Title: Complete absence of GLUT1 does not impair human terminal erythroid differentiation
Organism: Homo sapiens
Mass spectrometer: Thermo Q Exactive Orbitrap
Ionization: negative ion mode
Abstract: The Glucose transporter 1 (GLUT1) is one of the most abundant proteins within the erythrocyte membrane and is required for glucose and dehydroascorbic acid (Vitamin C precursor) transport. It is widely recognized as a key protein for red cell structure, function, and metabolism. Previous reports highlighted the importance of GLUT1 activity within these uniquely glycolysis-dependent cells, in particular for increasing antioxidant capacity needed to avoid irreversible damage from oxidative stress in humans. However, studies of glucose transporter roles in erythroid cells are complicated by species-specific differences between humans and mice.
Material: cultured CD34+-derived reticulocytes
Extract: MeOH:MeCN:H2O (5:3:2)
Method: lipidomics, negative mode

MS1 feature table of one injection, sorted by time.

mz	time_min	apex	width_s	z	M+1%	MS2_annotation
780.5563	3.46	2.8e5	6	-	-
673.5605	3.46	2.1e5	4	-	-
857.6057	3.46	2.0e5	9	-	-
750.5441	3.48	4.6e7	4	1	47
846.6229	3.48	2.5e7	3	1	52	C46H89NO10P-
726.5445	3.48	4.0e6	3	1	45
700.5286	3.48	3.4e6	4	-	-	C39H76NO7P [M-H]-
854.6274	3.48	2.3e6	4	1	47
830.6280	3.48	9.7e5	7	-	-
813.5403	3.48	8.6e5	5	1	47
832.5479	3.48	8.5e5	4	1	49
896.6376	3.48	7.9e5	4	1	56
928.6274	3.48	5.2e5	4	-	-
772.5833	3.48	5.1e5	6	1	39
817.6436	3.48	4.8e5	6	-	-
880.6439	3.48	4.5e5	6	1	67
850.4693	3.48	3.3e5	3	-	-
617.4825	3.48	2.8e5	24	1	48
548.4245	3.48	2.1e5	16	1	25
869.6754	3.51	1.1e7	6	1	53
776.5595	3.51	9.4e6	4	1	45	C45H80NO7P [M-H]-
843.6599	3.51	3.5e6	4	-	-
744.5552	3.51	3.0e6	3	1	44
794.5714	3.51	2.2e6	4	1	47
872.6473	3.51	1.8e6	3	1	54
850.6007	3.51	9.8e5	4	-	-
764.5598	3.51	8.0e5	5	1	42
824.5794	3.51	5.3e5	5	-	-
951.6786	3.51	3.6e5	3	1	53
835.5251	3.51	2.8e5	6	-	-
795.6345	3.51	2.6e5	3	1	78
895.6916	3.52	2.4e5	3	1	55
857.6765	3.53	9.8e5	4	1	52
860.6486	3.53	2.7e5	2	1	55
651.5210	3.54	4.4e5	2	1	37
675.5207	3.54	3.6e5	3	1	55
882.6591	3.54	3.1e5	4	1	49
778.5759	3.55	8.9e6	2	1	50
728.5605	3.55	1.6e6	3	1	45	C41H80NO7P [M-H]-
832.6431	3.55	5.6e5	2	1	49
860.5795	3.55	2.4e5	3	1	45
863.5541	3.55	2.3e5	2	-	-
908.6754	3.56	2.1e5	3	1	60
677.5349	3.56	1.9e5	2	1	30
871.6915	3.57	1.0e7	2	1	56
874.6657	3.57	2.7e6	3	1	55
847.6488	3.57	1.7e6	3	1	62
845.6753	3.57	6.0e5	3	1	50
797.6521	3.57	4.4e5	2	1	50
953.6952	3.57	4.0e5	3	1	55
804.5904	3.57	3.4e5	3	1	53
897.7078	3.58	3.9e5	3	1	53
653.5369	3.60	2.4e5	2	1	35
703.5531	3.61	2.2e5	2	-	-
678.6049	3.61	2.0e5	3	1	48
704.6208	3.62	1.1e6	3	1	47
707.5953	3.62	9.0e5	3	1	47
680.5772	3.62	4.1e5	2	-	-
681.5799	3.62	3.3e5	2	1	50
819.5515	3.66	2.8e5	17	-	-
706.6365	3.67	3.5e5	2	1	48
709.6111	3.67	2.8e5	2	1	44
701.5949	3.81	5.8e5	26	1	52
715.6109	3.90	2.1e5	20	1	57
165.8365	4.27	4.3e5	57	-	-
163.8394	4.28	3.9e5	57	-	-
389.3096	4.29	1.5e6	86	1	24
411.1583	4.29	4.3e5	61	1	25
164.8387	4.33	2.6e5	51	-	-
162.8416	4.34	2.7e5	53	-	-
477.2497	4.53	3.7e5	76	-	-
525.2498	4.57	2.9e5	75	-	-
436.2061	4.62	3.3e5	74	-	-
435.2027	4.65	1.3e6	74	-	-
225.9264	4.70	3.8e5	54	-	-
209.9486	4.71	3.0e6	45	1	12
243.8992	4.72	1.9e6	30	-	-
170.8324	4.72	5.1e5	30	1	4
216.8801	4.72	4.0e5	68	-	-
189.8608	4.72	3.0e5	54	-	-
240.9695	4.72	2.6e5	44	1	6
218.8762	4.72	2.3e5	52	-	-
191.8576	4.72	2.2e5	56	-	-
245.8947	4.73	7.4e5	31	1	4
217.0028	4.74	1.7e6	5	1	7
234.9757	4.74	1.5e6	35	1	5
201.0251	4.74	8.4e5	4	1	10
168.8354	4.74	3.3e5	5	-	-
143.9904	4.75	1.9e5	3	-	-
141.0158	4.76	2.5e6	9	1	5
305.0235	4.76	2.1e5	3	1	9
158.9745	4.77	1.7e6	13	1	3
159.9747	4.77	2.1e5	10	1	10
198.8967	4.78	4.3e5	3	-	-
200.8923	4.78	2.3e5	4	-	-
276.8746	4.79	3.0e5	5	-	-
